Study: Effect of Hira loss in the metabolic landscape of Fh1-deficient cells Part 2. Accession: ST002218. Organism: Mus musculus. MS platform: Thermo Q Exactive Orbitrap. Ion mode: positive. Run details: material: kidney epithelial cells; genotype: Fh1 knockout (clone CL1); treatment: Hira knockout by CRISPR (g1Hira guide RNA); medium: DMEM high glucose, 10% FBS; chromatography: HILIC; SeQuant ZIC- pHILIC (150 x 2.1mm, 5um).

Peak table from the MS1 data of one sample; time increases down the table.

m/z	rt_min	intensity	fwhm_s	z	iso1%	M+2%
203.139	5.79	2.5e5	26	-	-	-
127.087	5.79	1.6e5	60	-	-	-
212.178	5.79	1.5e5	21	-	-	-
127.050	5.83	1.2e5	15	-	-	-
118.081	5.85	3.3e5	13	-	-	-
455.167	5.85	2.1e5	57	-	-	-
322.187	5.85	1.7e5	15	-	-	-
244.079	5.88	4.2e5	42	-	-	-
422.238	5.88	1.8e5	34	-	-	-
212.010	5.88	1.5e5	20	-	-	-
521.315	5.88	1.3e5	26	-	-	-
294.181	5.88	1.2e5	24	-	-	-
166.072	5.90	1.3e6	18	1	9	-
329.174	5.90	2.8e5	36	-	-	-
96.081	5.90	2.4e5	8	-	-	-
118.072	5.90	2.3e5	6	-	-	-
500.296	5.92	6.5e5	35	1	28	-
444.087	5.92	4.3e5	34	1	16	92
227.114	5.92	2.2e5	33	-	-	-
377.195	5.92	2.2e5	14	-	-	-
118.122	5.92	2.0e5	6	-	-	-
261.144	5.92	1.9e5	48	-	-	-
357.202	5.92	1.5e5	20	-	-	-
118.082	5.94	6.6e5	10	-	-	-
520.311	5.94	4.0e5	35	-	-	-
224.113	5.94	2.6e5	20	-	-	-
448.081	5.94	1.6e5	36	-	-	-
144.102	5.96	1.2e5	29	-	-	-
162.112	5.96	1.2e5	28	-	-	-
188.054	5.98	4.9e5	18	-	-	-
421.200	5.98	1.6e5	19	-	-	-
758.568	5.98	1.5e5	19	-	-	-
760.582	5.98	1.2e5	29	-	-	-
464.249	6.00	2.9e5	34	-	-	-
430.255	6.00	2.7e5	31	-	-	-
300.201	6.00	1.6e5	76	-	-	-
160.116	6.00	1.5e5	23	-	-	-
399.142	6.00	1.3e5	14	-	-	-
98.983	6.02	3.4e5	11	-	-	-
126.131	6.02	2.4e5	9	-	-	-
505.221	6.02	2.0e5	34	-	-	-
352.171	6.02	1.5e5	13	-	-	-
130.086	6.04	1.3e6	25	1	8	-
79.021	6.04	1.2e6	95	-	-	-
257.074	6.04	5.4e5	16	-	-	-
270.148	6.04	2.4e5	21	-	-	-
177.087	6.04	1.9e5	23	-	-	-
212.065	6.04	1.4e5	47	-	-	-
89.071	6.04	1.3e5	58	-	-	-
438.379	6.04	1.2e5	9	-	-	-
228.123	6.06	6.7e5	35	-	-	-
193.095	6.06	5.6e5	23	-	-	-
96.081	6.06	4.9e5	16	1	7	-
126.132	6.06	2.3e5	6	-	-	-
162.050	6.06	2.1e5	29	-	-	-
172.097	6.06	1.9e5	58	-	-	-
112.087	6.06	1.9e5	6	-	-	-
410.184	6.06	1.9e5	33	-	-	-
84.064	6.06	1.7e5	72	-	-	-
149.117	6.06	1.7e5	31	-	-	-
126.091	6.06	1.4e5	31	-	-	-
81.134	6.08	3.2e5	19	-	-	-
422.184	6.08	2.3e5	35	-	-	-
468.162	6.08	2.2e5	13	-	-	-
218.113	6.08	2.1e5	31	-	-	-
118.094	6.08	1.6e5	10	-	-	-
373.138	6.08	1.3e5	21	-	-	-
273.048	6.08	1.3e5	9	-	-	-
118.091	6.11	6.8e5	19	-	-	-
167.163	6.11	6.7e5	21	-	-	-
130.159	6.11	4.2e5	26	-	-	-
128.141	6.11	3.1e5	19	-	-	-
118.095	6.11	1.5e5	21	-	-	-
143.081	6.11	1.5e5	15	-	-	-
732.552	6.11	1.2e5	34	1	66	-
118.092	6.13	3.8e5	13	-	-	-
118.121	6.13	3.2e5	21	-	-	-
118.051	6.13	2.6e5	13	-	-	-
79.125	6.13	1.9e5	13	-	-	-
229.126	6.13	1.2e5	16	-	-	-
125.130	6.15	9.9e5	21	-	-	-
174.149	6.15	4.4e5	20	-	-	-
212.109	6.15	1.7e5	31	-	-	-
127.133	6.15	1.7e5	14	-	-	-
209.069	6.15	1.4e5	8	-	-	-
136.022	6.17	4.7e5	210	-	-	-
126.141	6.17	2.9e5	14	-	-	-
103.125	6.17	1.5e5	10	-	-	-
365.272	6.19	1.4e5	16	-	-	-
198.112	6.19	1.4e5	9	-	-	-
222.170	6.19	1.3e5	47	-	-	-
88.076	6.21	5.5e5	26	-	-	-
381.180	6.21	3.9e5	24	1	17	-
126.141	6.21	3.0e5	10	-	-	-
125.071	6.21	2.3e5	25	-	-	-
212.081	6.21	1.8e5	28	-	-	-
122.071	6.21	1.6e5	23	-	-	-
154.086	6.21	1.4e5	35	-	-	-
117.074	6.23	7.1e5	5	-	-	-
244.094	6.23	7.1e5	35	-	-	-
